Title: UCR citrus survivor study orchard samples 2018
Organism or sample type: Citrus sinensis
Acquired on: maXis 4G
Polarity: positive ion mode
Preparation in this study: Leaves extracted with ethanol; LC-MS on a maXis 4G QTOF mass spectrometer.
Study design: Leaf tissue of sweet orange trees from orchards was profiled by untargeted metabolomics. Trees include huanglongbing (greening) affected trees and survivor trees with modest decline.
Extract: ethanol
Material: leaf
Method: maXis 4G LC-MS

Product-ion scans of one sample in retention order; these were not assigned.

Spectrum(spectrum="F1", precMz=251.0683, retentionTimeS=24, msms=[(251.0695, 100), (85.0296, 4), (186.0260, 4), (136.0603, 4), (142.0525, 3), (217.0519, 2), (195.0685, 2), (84.0823, 2), (185.0170, 2), (229.0823, 2)])

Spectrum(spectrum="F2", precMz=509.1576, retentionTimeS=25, msms=[(281.0797, 100), (251.0700, 35), (282.0829, 15), (299.0928, 13), (289.0912, 8), (269.0824, 6), (229.0855, 5), (252.0682, 5), (259.0952, 4), (177.0546, 4)])

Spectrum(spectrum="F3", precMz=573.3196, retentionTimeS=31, msms=[(345.2409, 100), (243.1738, 36), (125.0582, 35), (349.1409, 32), (327.1588, 22), (346.2450, 20), (571.1596, 11), (305.0612, 11), (244.1789, 10), (81.0312, 10)])

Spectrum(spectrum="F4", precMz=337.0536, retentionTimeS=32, msms=[(337.0545, 100), (163.1477, 11), (335.1316, 11), (319.0504, 9), (147.1156, 9), (259.0955, 7), (127.0393, 7), (85.0263, 7), (203.1835, 6), (105.0712, 6)])

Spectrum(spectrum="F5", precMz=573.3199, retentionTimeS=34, msms=[(345.2401, 100), (349.1426, 69), (243.1707, 34), (327.1602, 30), (81.0306, 30), (346.2499, 22), (125.0578, 19), (311.0722, 17), (305.0651, 16), (571.1564, 13)])

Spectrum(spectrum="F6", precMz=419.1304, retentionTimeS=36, msms=[(409.1023, 100), (203.0252, 61), (185.0110, 48), (85.0295, 43), (145.0467, 43), (286.0816, 37), (127.0398, 22), (263.0479, 16), (245.0318, 16), (289.0944, 15)])

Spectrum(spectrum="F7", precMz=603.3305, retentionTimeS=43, msms=[(345.2405, 100), (349.1455, 55), (327.1584, 41), (81.0303, 29), (125.0575, 29), (243.1713, 20), (346.2427, 19), (281.0814, 14), (259.0918, 12), (287.1138, 12)])

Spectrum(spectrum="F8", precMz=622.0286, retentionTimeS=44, msms=[(622.0297, 100), (540.0034, 14), (274.9344, 7), (365.1188, 5), (477.9888, 5), (164.9609, 5), (246.9221, 5), (367.1796, 4), (167.9980, 4), (310.9451, 4)])

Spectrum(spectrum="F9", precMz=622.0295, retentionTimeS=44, msms=[(622.0307, 100), (367.1890, 11), (477.9816, 5), (281.0716, 5), (229.9219, 5), (297.0514, 5), (414.9829, 5), (403.0810, 5), (540.0027, 5), (245.9394, 4)])

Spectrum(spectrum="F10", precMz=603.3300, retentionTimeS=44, msms=[(345.2409, 100), (349.1411, 52), (243.1730, 32), (327.1602, 29), (289.0896, 22), (281.0786, 21), (125.0579, 18), (81.0309, 17), (346.2397, 15), (183.1002, 14)])

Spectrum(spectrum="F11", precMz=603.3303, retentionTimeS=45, msms=[(345.2411, 100), (349.1421, 47), (243.1732, 37), (346.2460, 31), (327.1602, 24), (289.0924, 17), (125.0601, 16), (259.0956, 15), (81.0307, 15), (328.1639, 11)])

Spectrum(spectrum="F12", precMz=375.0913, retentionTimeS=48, msms=[(375.0950, 100), (127.0424, 87), (289.0568, 71), (213.0524, 42), (373.1860, 32), (227.0544, 29), (364.1156, 27), (135.0445, 24), (235.9945, 21), (249.2028, 19)])

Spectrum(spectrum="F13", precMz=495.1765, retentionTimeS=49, msms=[(267.0993, 100), (265.0836, 61), (229.0877, 37), (177.0539, 35), (251.0687, 31), (265.1524, 30), (259.1044, 23), (267.0441, 16), (328.1636, 15), (264.0574, 11)])

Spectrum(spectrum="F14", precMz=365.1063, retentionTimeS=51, msms=[(365.1084, 100), (203.1337, 39), (206.0449, 31), (145.0515, 30), (229.0837, 28), (106.0375, 23), (260.1008, 23), (363.2046, 22), (284.1106, 22), (83.0107, 21)])

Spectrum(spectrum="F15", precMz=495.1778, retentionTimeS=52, msms=[(265.0848, 100), (267.1006, 80), (177.0538, 38), (229.0913, 38), (265.1570, 37), (251.0787, 22), (268.1059, 22), (266.0841, 19), (267.0558, 14), (252.0723, 11)])

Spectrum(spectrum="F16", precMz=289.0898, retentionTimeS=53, msms=[(229.0873, 100), (289.0905, 74), (251.0685, 50), (266.0712, 46), (275.0725, 46), (127.0400, 20), (230.0890, 19), (175.0390, 19), (243.0437, 18), (285.0400, 12)])

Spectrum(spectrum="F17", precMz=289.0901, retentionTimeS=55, msms=[(229.0860, 100), (251.0693, 86), (289.0939, 57), (266.0712, 36), (275.0745, 33), (230.0890, 28), (257.0682, 18), (243.0465, 16), (213.0509, 14), (175.0395, 12)])

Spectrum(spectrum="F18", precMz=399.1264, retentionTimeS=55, msms=[(399.1276, 100), (177.0542, 60), (121.0659, 37), (397.0758, 33), (229.0872, 26), (313.0404, 24), (331.0480, 23), (160.9937, 23), (335.1261, 22), (386.1165, 20)])

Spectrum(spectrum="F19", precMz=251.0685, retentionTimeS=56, msms=[(251.0687, 100), (105.0386, 2), (195.0663, 2), (140.9824, 2), (229.0804, 1), (148.0356, 1), (133.0659, 1), (135.1202, 1), (204.0567, 1), (93.0694, 1)])

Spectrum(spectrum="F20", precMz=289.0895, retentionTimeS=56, msms=[(229.0874, 100), (251.0686, 66), (289.0933, 53), (266.0712, 30), (275.0758, 27), (230.0912, 22), (175.0365, 16), (185.0594, 12), (244.0504, 11), (269.0774, 11)])

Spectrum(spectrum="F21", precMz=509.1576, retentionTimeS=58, msms=[(281.0794, 100), (251.0698, 43), (299.0901, 18), (282.0811, 14), (252.0706, 9), (177.0549, 5), (269.0816, 4), (300.0898, 4), (229.0867, 2)])

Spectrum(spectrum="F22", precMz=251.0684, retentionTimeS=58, msms=[(251.0685, 100), (179.0585, 2), (136.0583, 2), (105.0375, 1), (233.0880, 1), (229.0827, 1), (193.0468, 1), (143.0059, 1), (219.0160, 1), (113.0557, 1)])

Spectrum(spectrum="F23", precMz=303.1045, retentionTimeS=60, msms=[(259.0967, 100), (290.0804, 77), (281.0777, 50), (303.1035, 48), (272.0710, 26), (229.0880, 21), (189.0559, 20), (260.0984, 19), (231.0926, 18), (205.0800, 17)])

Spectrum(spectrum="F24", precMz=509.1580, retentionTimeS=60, msms=[(281.0794, 100), (251.0691, 41), (282.0820, 16), (299.0898, 15), (252.0711, 7), (269.0793, 7), (300.0920, 3), (283.0829, 3), (259.0953, 2)])

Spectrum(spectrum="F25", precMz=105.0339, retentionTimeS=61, msms=[(105.0353, 100), (105.0700, 36), (104.1070, 21), (105.0181, 16), (105.1117, 13)])

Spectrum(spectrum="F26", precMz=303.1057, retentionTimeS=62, msms=[(259.0959, 100), (290.0807, 80), (281.0752, 44), (272.0691, 40), (303.1085, 24), (229.0834, 18), (229.0513, 16), (91.0423, 12), (274.9839, 11), (173.0244, 10)])

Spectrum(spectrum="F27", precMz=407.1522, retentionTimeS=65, msms=[(407.1532, 100), (229.0836, 25), (405.1644, 17), (177.0548, 15), (230.0871, 12), (405.1020, 12), (146.0276, 11), (179.0033, 9), (175.0421, 9), (199.0371, 7)])

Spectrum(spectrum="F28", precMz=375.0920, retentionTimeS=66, msms=[(127.0386, 100), (375.0942, 40), (373.1134, 16), (289.0532, 12), (128.0406, 10), (245.0598, 6), (373.1810, 6), (181.0892, 6), (193.0581, 5), (337.0533, 5)])

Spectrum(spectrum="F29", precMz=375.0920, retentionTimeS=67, msms=[(127.0395, 100), (375.0914, 48), (373.1097, 22), (289.0542, 21), (151.0415, 10), (145.0493, 7), (147.0451, 7), (116.0739, 6), (105.0354, 6), (331.0428, 5)])

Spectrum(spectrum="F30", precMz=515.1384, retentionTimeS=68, msms=[(259.0961, 100), (289.0915, 53), (515.1364, 26), (188.0703, 25), (260.0991, 19), (205.0974, 15), (205.0495, 12), (471.1433, 9), (229.0881, 8), (267.0855, 8)])

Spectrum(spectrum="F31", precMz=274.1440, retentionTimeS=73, msms=[(274.1422, 100), (202.0862, 54), (256.1362, 30), (172.0746, 23), (226.0866, 18), (203.0898, 12), (229.0863, 11), (174.0915, 7), (144.0793, 6), (257.1357, 6)])

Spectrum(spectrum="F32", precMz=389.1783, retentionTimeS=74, msms=[(177.0555, 100), (389.1770, 47), (145.0292, 27), (387.1615, 19), (149.0582, 7), (178.0569, 7), (207.0661, 7), (159.0333, 5), (249.0786, 4), (387.0988, 4)])

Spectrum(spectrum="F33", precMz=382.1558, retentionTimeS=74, msms=[(220.1180, 100), (380.1721, 63), (252.0747, 32), (313.1452, 24), (218.1194, 24), (202.0852, 20), (382.1538, 19), (162.0775, 17), (362.2520, 13), (202.1063, 12)])

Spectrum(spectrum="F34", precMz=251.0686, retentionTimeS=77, msms=[(251.0691, 100), (127.0465, 5), (128.0441, 4), (129.0148, 3), (249.0660, 3), (249.1331, 3), (93.0651, 3), (147.0461, 3), (157.1000, 3), (130.0527, 3)])

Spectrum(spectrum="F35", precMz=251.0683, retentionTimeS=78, msms=[(251.0687, 100), (145.0494, 12), (195.0744, 7), (91.0572, 6), (233.0572, 6), (113.0989, 5), (136.0732, 5), (231.0900, 5), (127.0453, 5), (222.2122, 4)])

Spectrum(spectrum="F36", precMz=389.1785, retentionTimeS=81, msms=[(177.0555, 100), (389.1797, 49), (145.0294, 27), (178.0589, 13), (387.0941, 7), (117.0321, 7), (387.1647, 5), (207.0679, 5), (149.0608, 5), (175.0377, 3)])

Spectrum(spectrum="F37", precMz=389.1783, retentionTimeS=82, msms=[(177.0550, 100), (389.1777, 71), (145.0297, 25), (387.1650, 12), (178.0580, 11), (149.0615, 5), (207.0634, 4), (147.0448, 3), (117.0332, 3), (146.0323, 3)])

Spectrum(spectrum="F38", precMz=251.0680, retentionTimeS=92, msms=[(251.0695, 100), (177.0538, 11), (125.0612, 10), (147.0420, 10), (85.0295, 8), (232.0968, 8), (196.0314, 7), (207.0567, 7), (156.9783, 7), (175.0593, 7)])

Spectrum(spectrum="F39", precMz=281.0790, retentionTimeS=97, msms=[(281.0782, 100), (177.0545, 13), (279.1777, 12), (259.0624, 12), (145.0301, 11), (120.0819, 8), (195.0809, 8), (250.0929, 8), (164.0723, 7), (220.1391, 7)])

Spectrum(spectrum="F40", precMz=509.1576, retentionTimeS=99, msms=[(281.0786, 100), (251.0689, 49), (264.1227, 44), (181.0485, 31), (177.0535, 26), (299.0893, 24), (492.1849, 16), (506.2242, 16), (207.0655, 14), (282.0802, 13)])

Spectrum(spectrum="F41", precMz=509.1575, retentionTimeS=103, msms=[(281.0794, 100), (251.0670, 36), (506.2306, 33), (207.0673, 18), (282.0844, 18), (299.0874, 16), (507.2280, 12), (177.0559, 10), (167.0719, 9), (326.1352, 9)])

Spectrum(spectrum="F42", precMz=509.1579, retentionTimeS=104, msms=[(281.0790, 100), (251.0691, 42), (506.2284, 41), (282.0832, 27), (299.0924, 23), (177.0546, 20), (207.0652, 14), (507.2271, 12), (252.0714, 11), (326.1422, 9)])

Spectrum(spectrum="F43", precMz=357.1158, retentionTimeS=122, msms=[(357.1127, 100), (177.0539, 84), (201.0532, 46), (197.1174, 36), (205.0663, 29), (193.0480, 28), (338.1387, 26), (151.0443, 24), (355.1168, 23), (145.0700, 23)])

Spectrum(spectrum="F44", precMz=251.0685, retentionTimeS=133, msms=[(251.0686, 100), (98.9742, 12), (95.0871, 12), (124.9931, 11), (105.0168, 11), (129.0700, 11), (188.0782, 10), (153.0379, 9), (178.0485, 9), (249.1083, 9)])

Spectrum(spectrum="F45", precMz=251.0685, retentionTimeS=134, msms=[(251.0690, 100), (217.1173, 16), (179.0396, 7), (231.0145, 7), (133.0200, 6), (161.0607, 6), (172.9939, 6), (147.1188, 6), (182.9915, 5), (187.1115, 5)])

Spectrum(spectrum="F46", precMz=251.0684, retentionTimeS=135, msms=[(251.0680, 100), (135.1161, 9), (177.0545, 9), (191.0243, 8), (185.0380, 7), (181.0510, 7), (119.0831, 6), (235.1340, 6), (175.1125, 6), (217.0651, 6)])

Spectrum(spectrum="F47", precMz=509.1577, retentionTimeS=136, msms=[(326.1386, 100), (177.0548, 89), (281.0790, 78), (327.1446, 36), (251.0684, 30), (145.0282, 27), (299.0897, 12), (207.0652, 11), (178.0590, 10), (175.0378, 10)])

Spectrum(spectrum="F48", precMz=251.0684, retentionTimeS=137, msms=[(251.0702, 100), (145.0294, 18), (181.0517, 13), (158.0730, 12), (217.2663, 11), (207.0049, 9), (191.1140, 9), (211.0236, 9), (101.0630, 8), (120.0462, 8)])

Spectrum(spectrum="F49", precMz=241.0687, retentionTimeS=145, msms=[(241.0713, 100), (181.0456, 45), (189.0546, 25), (229.0333, 22), (175.0410, 21), (121.0265, 20), (227.0246, 20), (160.9908, 18), (145.0559, 17), (195.0409, 14)])

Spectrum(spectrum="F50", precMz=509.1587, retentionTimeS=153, msms=[(281.0796, 100), (251.0697, 29), (282.0812, 14), (258.1150, 11), (299.0901, 9), (329.1375, 9), (207.0662, 7), (175.0384, 6), (462.2346, 6), (252.0717, 6)])

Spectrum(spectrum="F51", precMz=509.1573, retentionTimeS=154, msms=[(281.0797, 100), (251.0673, 33), (282.0829, 23), (177.0548, 15), (299.0897, 15), (258.1148, 14), (269.0765, 12), (462.2287, 10), (207.0668, 6), (229.0906, 5)])

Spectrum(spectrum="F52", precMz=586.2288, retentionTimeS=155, msms=[(380.1708, 100), (586.2299, 78), (218.1180, 45), (207.0656, 44), (381.1750, 26), (175.0394, 24), (174.0911, 17), (200.1075, 11), (219.1210, 10), (147.0439, 8)])

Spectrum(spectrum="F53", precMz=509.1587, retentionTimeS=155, msms=[(281.0793, 100), (251.0694, 52), (282.0820, 29), (299.0888, 19), (258.1132, 16), (269.0786, 13), (134.0611, 12), (177.0550, 11), (252.0749, 8), (296.1163, 8)])

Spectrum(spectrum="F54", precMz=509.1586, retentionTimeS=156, msms=[(281.0796, 100), (251.0679, 58), (134.0605, 44), (258.1134, 33), (121.0287, 24), (299.0894, 24), (282.0839, 23), (296.1138, 22), (177.0565, 17), (121.0648, 13)])

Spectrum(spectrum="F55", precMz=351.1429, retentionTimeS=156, msms=[(351.1445, 100), (247.1306, 69), (349.1397, 69), (126.9998, 30), (349.2799, 26), (265.1407, 25), (207.0676, 22), (248.1358, 16), (162.0935, 14), (205.0559, 12)])

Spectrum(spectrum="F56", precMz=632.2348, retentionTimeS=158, msms=[(264.1244, 100), (632.2336, 32), (265.1271, 16), (207.0664, 12), (205.0742, 9), (219.0890, 7), (220.0968, 7), (177.0544, 6), (204.0663, 4), (246.1103, 3)])

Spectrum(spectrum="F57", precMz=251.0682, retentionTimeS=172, msms=[(251.0673, 100), (115.0426, 12), (144.0466, 9), (166.0835, 9), (106.0189, 8), (173.0947, 8), (167.9851, 8), (142.0174, 7), (207.0672, 7), (177.0594, 7)])

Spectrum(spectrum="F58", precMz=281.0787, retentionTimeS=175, msms=[(281.0804, 100), (152.0596, 9), (95.0897, 9), (177.1673, 8), (236.0676, 8), (187.0768, 8), (83.0494, 7), (271.1041, 7), (214.1244, 7), (135.1138, 7)])

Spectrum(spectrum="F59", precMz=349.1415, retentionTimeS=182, msms=[(349.1436, 100), (347.0751, 12), (125.0628, 8), (268.1088, 7), (247.0571, 7), (317.0346, 7), (161.0985, 6), (175.0383, 6), (177.0595, 6), (81.0704, 5)])

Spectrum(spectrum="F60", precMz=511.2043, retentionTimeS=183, msms=[(494.1797, 100), (281.0796, 86), (251.0692, 31), (495.1804, 24), (191.0829, 22), (307.1257, 16), (282.0836, 13), (216.0768, 12), (173.0710, 11), (451.1711, 10)])

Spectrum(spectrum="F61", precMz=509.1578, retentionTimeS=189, msms=[(281.0798, 100), (251.0687, 49), (348.1093, 24), (177.0544, 19), (299.0880, 17), (282.0859, 14), (333.0837, 13), (318.0627, 13), (349.1156, 11), (337.0556, 7)])

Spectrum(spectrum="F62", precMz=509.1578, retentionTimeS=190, msms=[(281.0801, 100), (251.0677, 30), (348.1091, 29), (282.0850, 23), (299.0892, 20), (318.0628, 20), (333.0862, 18), (177.0555, 15), (207.0655, 15), (252.0699, 7)])

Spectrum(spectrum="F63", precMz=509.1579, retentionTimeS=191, msms=[(281.0800, 100), (251.0691, 49), (348.1029, 18), (177.0562, 13), (299.0893, 12), (207.0657, 12), (282.0794, 10), (318.0586, 8), (252.0712, 8), (333.0865, 7)])

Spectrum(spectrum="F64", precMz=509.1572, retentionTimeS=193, msms=[(281.0796, 100), (251.0691, 42), (177.0556, 23), (282.0829, 20), (348.1060, 11), (299.0902, 10), (207.0628, 8), (269.0808, 7), (252.0644, 6), (507.2257, 6)])

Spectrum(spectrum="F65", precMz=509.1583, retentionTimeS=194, msms=[(281.0791, 100), (251.0684, 41), (177.0545, 21), (282.0834, 15), (299.0903, 11), (269.0789, 9), (348.1045, 8), (244.1000, 6), (137.0628, 6), (176.0705, 6)])

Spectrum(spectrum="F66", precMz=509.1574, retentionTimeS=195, msms=[(281.0802, 100), (251.0695, 46), (299.0917, 23), (282.0826, 16), (269.0788, 11), (177.0549, 9), (348.1039, 9), (252.0716, 7), (300.0909, 5), (242.1208, 4)])

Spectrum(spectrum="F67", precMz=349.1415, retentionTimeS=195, msms=[(349.1455, 100), (207.0668, 12), (123.0552, 11), (259.1018, 11), (109.0302, 9), (176.0467, 8), (267.1016, 8), (316.1132, 8), (213.1246, 7), (119.0862, 7)])

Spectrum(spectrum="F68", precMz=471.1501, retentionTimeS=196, msms=[(471.1530, 100), (207.0658, 91), (223.0611, 82), (177.0561, 42), (229.0856, 40), (205.0487, 36), (167.0703, 32), (367.1023, 31), (179.0698, 23), (140.0491, 19)])

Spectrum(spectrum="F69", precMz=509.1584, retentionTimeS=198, msms=[(281.0795, 100), (251.0679, 49), (177.0548, 24), (282.0825, 20), (252.0724, 10), (269.0799, 9), (299.0906, 8), (337.0568, 8), (507.2188, 7), (145.0299, 7)])

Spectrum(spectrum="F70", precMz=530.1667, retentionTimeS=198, msms=[(207.0643, 100), (162.0550, 70), (175.0395, 29), (147.0452, 18), (527.2453, 15), (259.0984, 12), (369.1178, 11), (119.0510, 8), (163.0559, 7), (167.1044, 6)])

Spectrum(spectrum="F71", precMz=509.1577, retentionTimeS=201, msms=[(281.0787, 100), (251.0694, 46), (507.2225, 31), (177.0562, 27), (299.0886, 18), (282.0848, 14), (252.0708, 11), (337.0577, 9), (145.0271, 6), (289.0549, 6)])

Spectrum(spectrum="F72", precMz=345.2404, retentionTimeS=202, msms=[(243.1736, 100), (81.0303, 51), (125.0588, 47), (162.0633, 32), (207.0640, 30), (285.1186, 26), (327.1621, 21), (323.0784, 19), (107.0866, 17), (309.1149, 15)])

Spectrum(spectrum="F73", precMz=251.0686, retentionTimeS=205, msms=[(251.0703, 100), (195.0676, 5), (211.1373, 5), (177.1268, 5), (119.0844, 4), (204.9638, 4), (204.1389, 3), (105.0333, 3), (223.0737, 3), (229.0974, 3)])

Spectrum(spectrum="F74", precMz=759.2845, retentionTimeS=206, msms=[(207.0654, 100), (369.1184, 20), (219.1036, 19), (175.0396, 18), (193.0862, 16), (191.0709, 16), (161.0600, 13), (208.0691, 12), (177.0567, 10), (163.0755, 8)])

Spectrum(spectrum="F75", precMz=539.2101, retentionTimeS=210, msms=[(539.2106, 100), (453.1734, 53), (281.0797, 51), (454.1763, 16), (299.0883, 10), (282.0830, 6), (537.2195, 6), (536.2112, 6), (435.1609, 6), (537.2687, 5)])

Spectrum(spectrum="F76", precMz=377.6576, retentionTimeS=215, msms=[(377.6574, 100), (368.6539, 9), (362.6541, 5), (369.1553, 5), (175.0608, 3), (354.6556, 3), (268.0985, 3), (355.1553, 2), (345.1418, 2), (120.0803, 2)])

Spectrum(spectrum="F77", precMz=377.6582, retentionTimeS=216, msms=[(377.6573, 100), (368.6541, 7), (347.6505, 3), (360.1484, 3), (369.1562, 3), (363.1541, 3), (348.1452, 3), (340.1524, 3), (120.0821, 2), (340.6573, 2)])

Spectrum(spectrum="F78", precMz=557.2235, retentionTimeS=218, msms=[(207.0655, 100), (327.1599, 97), (555.2521, 43), (213.0912, 42), (555.2791, 41), (395.1685, 40), (271.1343, 30), (177.0549, 27), (554.2108, 26), (407.1432, 25)])

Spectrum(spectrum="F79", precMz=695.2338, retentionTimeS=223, msms=[(391.1033, 100), (392.1078, 19), (333.0618, 16), (361.0562, 15), (137.0594, 13), (693.1843, 11), (167.0698, 11), (389.1263, 9), (343.0460, 6), (177.0538, 6)])

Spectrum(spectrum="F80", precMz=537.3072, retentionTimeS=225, msms=[(281.0780, 100), (288.0884, 69), (477.2802, 25), (221.0834, 25), (259.0995, 25), (273.0643, 20), (271.1470, 17), (453.1809, 16), (260.1006, 14), (131.0850, 14)])

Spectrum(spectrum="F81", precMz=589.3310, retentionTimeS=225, msms=[(589.3293, 100), (207.0641, 16), (147.0434, 15), (229.0859, 13), (177.0557, 11), (181.0466, 10), (127.0377, 10), (411.0971, 10), (515.2599, 9), (164.0848, 9)])

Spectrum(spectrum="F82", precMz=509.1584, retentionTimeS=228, msms=[(281.0789, 100), (251.0688, 46), (282.0828, 18), (507.2197, 18), (165.0921, 18), (299.0884, 13), (252.0735, 8), (269.0784, 5), (229.0840, 4), (506.1681, 3)])

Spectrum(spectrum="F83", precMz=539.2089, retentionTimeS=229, msms=[(281.0795, 100), (539.2100, 83), (453.1743, 48), (282.0844, 18), (454.1806, 14), (293.2135, 13), (477.2925, 12), (417.2638, 11), (288.0907, 10), (393.1503, 9)])

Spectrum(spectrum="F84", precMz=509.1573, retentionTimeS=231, msms=[(281.0781, 100), (251.0665, 47), (299.0866, 15), (507.2169, 15), (165.0930, 8), (282.0901, 7), (137.0998, 6), (178.0477, 4), (289.0547, 4), (283.0871, 3)])

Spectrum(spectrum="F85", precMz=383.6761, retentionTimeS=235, msms=[(383.6759, 100), (374.6716, 16), (368.6680, 5), (375.1707, 5), (313.1407, 4), (360.6752, 3), (369.1705, 3), (369.6803, 3), (370.1827, 2), (375.6785, 2)])

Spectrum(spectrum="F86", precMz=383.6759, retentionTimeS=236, msms=[(383.6759, 100), (374.6722, 14), (313.1445, 11), (368.6726, 4), (369.1763, 4), (375.1659, 4), (314.1451, 4), (257.0826, 3), (304.1346, 3), (271.0914, 3)])

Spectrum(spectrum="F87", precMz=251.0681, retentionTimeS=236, msms=[(251.0706, 100), (205.0969, 24), (166.0210, 20), (137.0568, 18), (151.0761, 16), (163.1097, 15), (195.0612, 14), (193.0976, 13), (180.1354, 12), (182.0538, 7)])

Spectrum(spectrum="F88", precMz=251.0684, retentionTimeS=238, msms=[(251.0684, 100), (83.0860, 9), (181.1068, 9), (146.9925, 8), (237.0905, 7), (209.1449, 7), (230.7872, 7), (85.0630, 7), (165.0874, 7), (195.0694, 6)])

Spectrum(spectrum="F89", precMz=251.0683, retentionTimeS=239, msms=[(251.0683, 100), (136.0878, 8), (99.0435, 5), (123.0765, 5), (139.1113, 5), (193.0885, 5), (174.0781, 5), (149.0956, 4), (195.1042, 4), (218.0752, 4)])

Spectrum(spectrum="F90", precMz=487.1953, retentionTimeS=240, msms=[(259.0977, 100), (229.0866, 17), (260.0989, 12), (405.1730, 6), (229.0542, 6), (217.0526, 6), (423.1815, 5), (249.1275, 4), (395.1808, 4), (230.0846, 4)])

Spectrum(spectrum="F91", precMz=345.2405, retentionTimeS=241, msms=[(243.1743, 100), (345.2356, 67), (125.0583, 49), (81.0321, 41), (326.1052, 27), (163.1493, 23), (137.1326, 16), (290.0828, 15), (315.0741, 12), (257.0763, 11)])

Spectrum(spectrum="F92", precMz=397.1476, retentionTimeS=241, msms=[(397.1482, 100), (325.1267, 30), (229.0885, 9), (281.0694, 8), (133.1042, 6), (325.0921, 5), (382.1294, 4), (145.0478, 4), (290.0783, 4), (144.1004, 4)])

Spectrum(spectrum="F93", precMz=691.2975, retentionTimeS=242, msms=[(327.2000, 100), (389.1217, 79), (207.0637, 65), (147.0442, 43), (353.1210, 43), (425.2383, 39), (337.1107, 36), (688.3105, 35), (229.0893, 35), (407.2197, 35)])

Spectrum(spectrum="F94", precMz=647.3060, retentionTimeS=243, msms=[(485.2500, 100), (645.3310, 45), (177.0557, 44), (645.2867, 39), (487.2577, 37), (259.1009, 36), (229.0844, 35), (178.0612, 33), (301.0761, 33), (407.2255, 32)])

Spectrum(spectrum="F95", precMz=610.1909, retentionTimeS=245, msms=[(349.1406, 100), (242.0806, 69), (351.0857, 33), (350.1436, 31), (243.0844, 24), (301.0729, 21), (381.0992, 16), (281.0806, 16), (610.1890, 16), (207.0650, 13)])

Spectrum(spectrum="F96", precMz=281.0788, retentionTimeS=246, msms=[(281.0816, 100), (97.0852, 7), (224.0798, 7), (213.0525, 6), (221.1388, 6), (233.1358, 6), (158.9951, 6), (275.0592, 6), (214.0589, 6), (193.0342, 5)])

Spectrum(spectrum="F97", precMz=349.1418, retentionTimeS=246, msms=[(349.1385, 100), (222.1388, 4), (125.0579, 4), (189.0723, 4), (258.8645, 4), (260.0629, 4), (245.0145, 3), (85.0276, 3), (245.1731, 3), (177.0553, 3)])

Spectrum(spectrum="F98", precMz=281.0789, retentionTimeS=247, msms=[(281.0805, 100), (207.1658, 11), (209.1484, 11), (258.0841, 9), (245.2220, 9), (141.0900, 8), (228.9037, 8), (279.1794, 8), (128.0718, 7), (168.0519, 7)])

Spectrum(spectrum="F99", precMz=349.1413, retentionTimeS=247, msms=[(349.1408, 100), (121.1028, 6), (183.1185, 4), (269.1081, 4), (331.1355, 3), (148.1246, 3), (273.0658, 3), (135.0811, 3), (81.0351, 3), (254.0483, 3)])

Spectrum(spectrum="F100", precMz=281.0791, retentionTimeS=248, msms=[(281.0804, 100), (148.9426, 8), (159.1161, 7), (143.0232, 6), (195.0600, 6), (263.1351, 6), (264.2034, 5), (191.0044, 5), (111.0822, 5), (239.0428, 5)])
